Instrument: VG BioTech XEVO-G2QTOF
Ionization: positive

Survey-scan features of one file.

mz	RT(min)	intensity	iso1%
450.106	4.17	9.4e1	-
449.102	4.22	1.5e2	-
627.164	4.28	6.7e1	-
628.197	4.28	5.5e1	-
609.176	4.29	2.7e2	-
493.179	4.29	4.9e1	-
611.159	4.29	5.2e1	-
286.043	4.58	1.2e2	-
301.070	4.58	6.9e2	-
286.049	4.59	1.6e2	-
632.222	4.65	4.5e2	39
632.209	4.65	3.8e2	43
122.024	4.65	4.5e1	-
493.178	4.66	5.3e1	-
493.189	4.72	4.8e1	-
818.279	4.73	4.8e2	36
689.234	4.75	1.9e2	-
821.289	4.75	3.5e1	-
493.178	4.76	5.1e1	-
818.276	4.76	5.9e2	61
145.057	4.82	1.6e2	-
835.282	4.82	3.8e2	-
834.255	4.84	3.7e2	-
607.155	5.07	1.6e2	-
483.196	5.11	6.3e1	-
671.222	5.16	7.4e1	-
511.197	5.28	5.9e1	-
591.158	5.30	4.7e2	-
475.149	5.31	3.9e1	-
493.187	5.31	4.3e2	33
475.176	5.31	1.6e2	-
592.163	5.32	1.8e2	-
591.152	5.33	4.8e2	-
493.179	5.33	3.4e2	42
451.177	5.33	1.4e2	-
187.077	5.35	4.2e1	-
503.207	5.42	2.2e1	-
566.216	5.43	1.4e2	-
565.200	5.46	1.0e2	-
482.188	5.51	6.1e1	-
527.192	5.55	7.6e2	32
481.183	5.55	1.3e2	-
509.200	5.57	9.3e1	-
511.197	5.71	2.7e2	-
512.194	5.73	4.1e1	-
597.192	5.78	2.3e2	-
125.060	5.79	6.0e1	-
597.204	5.79	3.2e2	-
599.193	5.79	3.8e1	-
445.202	5.79	4.7e1	-
609.160	5.85	5.9e2	-
610.190	5.86	1.5e2	-
483.203	5.89	1.5e3	-
485.201	5.89	7.8e1	-
493.189	5.90	1.6e2	-
465.188	5.90	1.5e2	-
494.185	5.92	5.2e1	-
484.207	5.93	2.2e2	-
610.177	5.93	1.2e2	-
483.206	5.95	3.6e2	-
491.167	6.02	2.0e2	-
510.178	6.03	6.2e1	-
465.219	6.39	1.2e2	-
493.194	6.60	1.9e2	-
494.188	6.60	1.1e2	-
475.179	6.61	6.3e1	-
493.177	6.62	3.2e2	-
131.084	6.63	4.6e1	-
493.190	7.70	6.7e2	-
475.173	7.72	9.3e1	-
451.164	7.72	5.4e1	-
121.065	7.73	3.5e1	-
494.190	7.75	2.0e2	-
111.020	7.91	3.6e1	-
267.273	10.86	7.4e1	-
83.086	10.89	5.1e1	-
95.085	10.90	2.5e1	-
124.112	11.29	1.4e2	-
93.072	11.29	4.3e1	-
93.068	11.32	4.5e1	-
124.111	11.68	9.0e1	-
224.163	11.76	2.2e2	-
339.344	11.87	2.6e2	-
321.320	11.87	4.0e1	-
108.904	11.95	5.0e1	-
224.164	12.19	1.8e2	-
108.904	12.25	7.4e1	-
147.933	12.31	9.9e1	-
124.112	12.62	7.4e1	-
224.172	12.62	2.4e2	-
224.160	12.63	1.4e2	-
224.166	12.65	2.0e2	-
97.971	13.41	4.2e1	-
97.968	13.90	5.4e1	-
97.966	14.03	4.2e1	-
97.966	14.11	4.6e1	-
